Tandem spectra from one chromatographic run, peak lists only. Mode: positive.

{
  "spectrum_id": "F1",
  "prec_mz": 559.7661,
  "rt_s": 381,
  "mz_values": [99.9110,127.0370,249.0239,305.0143,451.0773,539.2568,548.2546,548.7584,549.2552,549.7519],
  "intensity_values": [7,12,10,12,32,26,100,54,14,8]
}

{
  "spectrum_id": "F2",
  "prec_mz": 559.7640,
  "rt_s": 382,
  "mz_values": [127.0360,175.1526,305.0139,451.0752,539.2516,539.7532,548.2542,548.7570,549.2612,549.7578],
  "intensity_values": [12,8,19,30,16,12,100,67,15,17]
}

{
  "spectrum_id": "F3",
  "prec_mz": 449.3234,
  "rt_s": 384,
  "mz_values": [107.0830,147.1143,159.1142,253.1898,271.2054,289.2157,373.2687,431.3094,446.7250,449.3282],
  "intensity_values": [11,22,25,27,72,51,18,26,18,100]
}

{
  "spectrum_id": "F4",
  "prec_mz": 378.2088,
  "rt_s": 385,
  "mz_values": [161.1325,190.9846,208.9982,257.2292,355.1896,355.6928,357.6964,366.7020,367.2028,367.7113],
  "intensity_values": [17,45,17,14,93,34,15,100,49,16]
}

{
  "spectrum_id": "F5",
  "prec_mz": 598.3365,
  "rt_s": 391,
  "mz_values": [157.0983,162.0525,163.0561,190.0491,208.0579,209.0611,355.2616,529.3164,575.3275,576.3241],
  "intensity_values": [9,40,11,22,100,17,27,7,12,9]
}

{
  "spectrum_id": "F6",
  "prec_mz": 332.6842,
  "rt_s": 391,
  "mz_values": [177.1658,189.1615,218.1512,227.1546,240.1475,258.1540,262.1398,271.1421,280.1444,321.1738],
  "intensity_values": [22,31,53,65,65,31,100,54,34,31]
}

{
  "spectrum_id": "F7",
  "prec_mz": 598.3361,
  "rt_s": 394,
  "mz_values": [162.0522,163.0558,190.0451,191.0536,208.0585,209.0603,355.2618,356.2587,575.3283,580.3194],
  "intensity_values": [65,14,22,9,100,16,24,16,13,9]
}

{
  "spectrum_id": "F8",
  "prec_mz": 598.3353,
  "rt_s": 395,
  "mz_values": [133.1026,162.0545,163.0555,190.0475,208.0586,318.3023,355.2647,358.1700,573.3184,575.3214],
  "intensity_values": [12,39,10,15,100,9,29,10,11,17]
}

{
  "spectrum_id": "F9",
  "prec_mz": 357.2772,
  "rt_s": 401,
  "mz_values": [135.1164,155.1062,175.1420,176.9901,221.1565,263.2337,337.2050,339.2848,355.2424,357.2788],
  "intensity_values": [19,12,13,13,12,18,13,14,13,100]
}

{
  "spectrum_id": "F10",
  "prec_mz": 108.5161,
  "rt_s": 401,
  "mz_values": [77.0029,78.0009,86.0030,87.0029,94.0223,95.0181,95.0288,96.0073,100.0732],
  "intensity_values": [8,14,7,100,8,13,12,68,4]
}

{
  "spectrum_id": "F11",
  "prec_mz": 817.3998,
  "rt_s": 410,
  "mz_values": [201.1575,203.0134,241.0287,361.0357,362.0355,439.3512,440.3558,813.4424,815.3813,817.3986],
  "intensity_values": [6,25,8,73,10,8,6,7,17,100]
}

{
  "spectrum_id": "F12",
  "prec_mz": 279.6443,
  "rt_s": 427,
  "mz_values": [86.0956,124.9942,131.0017,149.0046,184.0710,240.0963,241.1009,257.1028,271.1392,276.0547],
  "intensity_values": [13,14,16,11,41,100,11,12,12,11]
}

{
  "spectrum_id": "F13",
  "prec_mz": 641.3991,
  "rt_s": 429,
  "mz_values": [134.0584,165.0848,184.0710,185.1331,304.0088,510.2412,605.3962,638.3221,638.3962,641.4037],
  "intensity_values": [17,4,5,4,4,4,4,5,6,100]
}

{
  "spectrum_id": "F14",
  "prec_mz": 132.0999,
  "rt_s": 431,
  "mz_values": [86.0959,91.0545,113.9601,132.0986],
  "intensity_values": [59,7,8,100]
}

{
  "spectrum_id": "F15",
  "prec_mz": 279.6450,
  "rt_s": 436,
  "mz_values": [86.0978,104.1059,112.9907,154.9400,162.9446,167.0491,184.0706,240.0927,249.1125,271.1307],
  "intensity_values": [29,44,20,26,21,22,100,30,24,21]
}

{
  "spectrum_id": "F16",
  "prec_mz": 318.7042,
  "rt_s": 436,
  "mz_values": [147.1126,248.1580,266.1684,295.1654,295.6849,304.6949,307.1972,307.6899,308.1971,316.6615],
  "intensity_values": [11,15,17,14,21,11,100,24,12,11]
}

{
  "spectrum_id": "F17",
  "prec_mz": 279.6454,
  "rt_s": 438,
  "mz_values": [95.0840,97.9691,104.0990,136.9286,137.1287,162.9440,184.0704,228.9728,258.1339,259.1151],
  "intensity_values": [49,51,44,100,46,50,98,54,76,61]
}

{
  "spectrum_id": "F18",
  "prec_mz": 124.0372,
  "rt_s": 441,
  "mz_values": [113.9636,124.0369],
  "intensity_values": [5,100]
}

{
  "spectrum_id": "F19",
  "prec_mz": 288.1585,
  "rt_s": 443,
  "mz_values": [118.9198,136.9280,184.0739,212.2148,240.0956,255.8115,268.1530,277.1481,278.3167,286.1531],
  "intensity_values": [31,47,34,32,100,27,66,93,27,37]
}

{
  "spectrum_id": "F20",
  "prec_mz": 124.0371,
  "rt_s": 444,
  "mz_values": [78.0296,84.9316,113.9631,115.9686,116.9713,124.0372],
  "intensity_values": [3,2,8,3,2,100]
}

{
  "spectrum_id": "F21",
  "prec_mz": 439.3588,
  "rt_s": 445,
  "mz_values": [117.0652,161.1312,175.1127,175.1453,182.1621,201.0182,235.1691,293.2558,369.1914,439.3593],
  "intensity_values": [7,11,10,7,7,7,8,7,7,100]
}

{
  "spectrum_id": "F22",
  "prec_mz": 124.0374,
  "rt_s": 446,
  "mz_values": [112.0231,115.9605,116.9699,124.0376],
  "intensity_values": [5,2,6,100]
}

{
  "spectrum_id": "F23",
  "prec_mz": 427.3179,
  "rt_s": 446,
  "mz_values": [97.0239,97.1020,121.1015,176.1147,189.1223,202.1669,407.3170,424.3029,425.2883,427.3169],
  "intensity_values": [3,3,4,3,4,3,3,3,3,100]
}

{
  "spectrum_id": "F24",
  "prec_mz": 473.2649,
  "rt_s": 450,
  "mz_values": [136.9278,299.2566,300.2627,308.9461,313.2706,353.2680,433.2303,449.2010,471.3457,473.2633],
  "intensity_values": [12,55,9,10,39,13,100,9,10,33]
}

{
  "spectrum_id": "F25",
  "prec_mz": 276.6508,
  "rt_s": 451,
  "mz_values": [136.9300,158.0314,165.0217,183.9184,206.0752,220.1188,269.1245,269.1517,271.9848,275.1420],
  "intensity_values": [100,55,55,58,70,53,53,53,52,58]
}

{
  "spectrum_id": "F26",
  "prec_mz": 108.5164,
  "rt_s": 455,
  "mz_values": [81.9978,87.0054,96.0084,98.0148],
  "intensity_values": [25,100,25,22]
}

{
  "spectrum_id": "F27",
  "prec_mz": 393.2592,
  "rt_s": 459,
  "mz_values": [98.9878,109.0991,121.1053,198.0760,217.1996,251.1033,311.1781,313.6741,391.2734,393.2601],
  "intensity_values": [9,11,8,11,10,8,10,8,9,100]
}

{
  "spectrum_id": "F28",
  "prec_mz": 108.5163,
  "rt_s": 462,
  "mz_values": [87.0008,89.0068,96.0074,98.0124],
  "intensity_values": [43,59,63,100]
}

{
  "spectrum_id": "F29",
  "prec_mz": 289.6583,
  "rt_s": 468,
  "mz_values": [81.0682,104.1089,121.1023,125.0006,136.9845,184.0696,195.9345,240.0943,256.0020,279.9616],
  "intensity_values": [50,63,65,59,42,80,42,100,83,47]
}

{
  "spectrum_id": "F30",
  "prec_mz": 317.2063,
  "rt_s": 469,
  "mz_values": [113.1312,136.1166,184.0746,210.9596,213.1166,240.9177,250.1457,278.1769,284.1432,317.2072],
  "intensity_values": [10,8,18,9,9,9,10,9,8,100]
}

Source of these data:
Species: Mus musculus
Mass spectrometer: maXis
Preparation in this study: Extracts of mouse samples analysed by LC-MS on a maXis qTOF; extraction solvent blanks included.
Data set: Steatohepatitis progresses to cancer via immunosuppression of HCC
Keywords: HCC, NAFLD, NASH
